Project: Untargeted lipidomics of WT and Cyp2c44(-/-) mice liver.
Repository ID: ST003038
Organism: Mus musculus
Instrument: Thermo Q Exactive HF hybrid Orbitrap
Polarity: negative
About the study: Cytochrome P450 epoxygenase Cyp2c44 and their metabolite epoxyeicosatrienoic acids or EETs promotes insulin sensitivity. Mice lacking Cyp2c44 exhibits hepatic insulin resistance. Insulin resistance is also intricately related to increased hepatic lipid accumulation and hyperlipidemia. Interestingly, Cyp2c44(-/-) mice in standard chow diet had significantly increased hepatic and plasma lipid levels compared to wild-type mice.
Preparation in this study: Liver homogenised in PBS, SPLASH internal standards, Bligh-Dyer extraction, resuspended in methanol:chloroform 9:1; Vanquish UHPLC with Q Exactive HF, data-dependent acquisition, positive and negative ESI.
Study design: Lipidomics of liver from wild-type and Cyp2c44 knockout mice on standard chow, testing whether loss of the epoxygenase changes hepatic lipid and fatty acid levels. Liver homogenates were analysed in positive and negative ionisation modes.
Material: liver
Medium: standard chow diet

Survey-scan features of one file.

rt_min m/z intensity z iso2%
10.01 902.8200 1.8e5 1 25
10.03 1083.9068 1.4e5 1 25
10.05 1004.8663 1.7e5 1 30
10.07 1123.9377 1.4e5 1 -
10.07 901.7518 2.5e5 1 -
10.11 1097.9221 5.6e5 1 28
10.12 930.8511 8.9e5 1 25
10.12 703.7344 2.1e5 1 16
10.14 904.8356 1.1e6 1 21
10.14 956.8664 2.6e5 1 -
10.14 1111.9381 2.2e5 1 28
10.14 717.7500 1.7e5 1 14
10.19 903.7674 1.3e5 1 21
10.20 918.8510 1.9e5 1 23
10.21 1125.9536 2.2e5 1 28
10.23 1486.1671 1.6e5 1 71
10.23 958.8820 4.2e5 1 -
10.23 745.7815 2.1e5 1 15
10.24 932.8668 1.2e6 1 24
10.24 759.7971 1.6e5 1 15
10.29 946.8820 1.6e5 1 24
10.32 1554.2298 1.7e5 1 67
10.33 960.8976 3.3e5 1 26
10.33 787.8286 2.1e5 1 19
10.33 801.8445 1.5e5 1 20
10.33 859.6922 9.8e4 - -
10.46 829.8758 1.7e5 1 21
10.47 831.6614 1.3e5 - -
10.49 843.8915 1.3e5 1 19
10.56 871.9228 1.3e5 1 22
10.58 214.9694 3.1e5 - -
10.58 887.5602 1.1e5 - -
10.86 850.5620 4.3e5 - -
10.88 802.5620 7.5e5 1 -
10.88 763.5128 4.0e5 - -
10.88 826.5621 3.7e5 1 -
10.88 886.5553 2.8e5 - -
10.88 855.5966 1.4e5 - -
10.88 789.5277 1.1e5 - -
10.90 852.5729 1.3e5 - -
10.98 804.5764 3.8e5 - -
10.98 854.5932 2.5e5 - -
10.98 878.5933 1.9e5 1 -
11.00 762.5095 8.5e5 - -
11.00 885.5516 5.2e5 - -
11.00 790.5406 5.1e5 1 -
11.00 766.5406 5.0e5 - -
11.00 851.5653 2.3e5 - -
11.02 830.5934 3.3e5 1 23
11.02 764.5220 2.4e5 1 -
11.02 788.5242 2.2e5 - -
11.02 742.5407 1.5e5 1 22
11.02 714.5092 1.5e5 - -
11.02 828.5753 1.5e5 - -
11.07 738.5094 1.7e5 1 -
11.11 201.9763 1.1e5 - -
11.15 805.5809 1.7e5 - -
11.33 767.5440 2.4e5 - -
11.91 299.1873 1.0e5 - -
11.97 212.9797 8.7e5 - -
11.97 283.1922 2.4e5 - -
11.97 201.8025 1.6e5 - -
11.97 428.1885 1.1e5 - -
11.99 231.9320 4.5e5 - -
11.99 245.1034 2.3e5 - -
11.99 259.0827 1.0e5 - -
12.08 248.9747 1.9e5 1 -
12.10 259.1190 3.0e5 - -
12.16 306.9202 2.5e5 - -
12.16 374.9076 1.8e5 - -
12.16 442.8949 1.7e5 - -
12.16 238.9322 1.6e5 - -
12.16 510.8822 1.4e5 - -
12.16 578.8694 1.1e5 - -
12.18 588.8982 5.1e5 - -
12.18 656.8858 3.4e5 - -
12.18 672.8599 3.2e5 - -
12.18 740.8479 2.6e5 - -
12.18 724.8738 2.2e5 - -
12.18 808.8357 1.7e5 - -
12.18 620.8461 1.6e5 - -
12.18 792.8615 1.4e5 - -
12.18 458.8688 1.1e5 - -
12.18 526.8559 1.0e5 - -
12.21 452.9237 1.1e6 1 -
12.21 332.9230 7.4e5 - -
12.21 520.9110 7.3e5 1 -
12.21 400.9101 6.6e5 - -
12.21 468.8974 6.4e5 - -
12.21 536.8851 5.1e5 - -
12.21 264.9348 4.7e5 - -
12.21 604.8722 4.2e5 - -
12.21 484.8715 1.8e5 - -
12.21 552.8592 1.6e5 - -
12.21 416.8843 1.5e5 3 -
12.21 688.8338 1.4e5 - -
12.21 756.8220 1.2e5 - -
12.21 876.8228 1.1e5 - -
12.21 348.8968 1.0e5 - -
12.23 403.1984 2.3e5 1 -
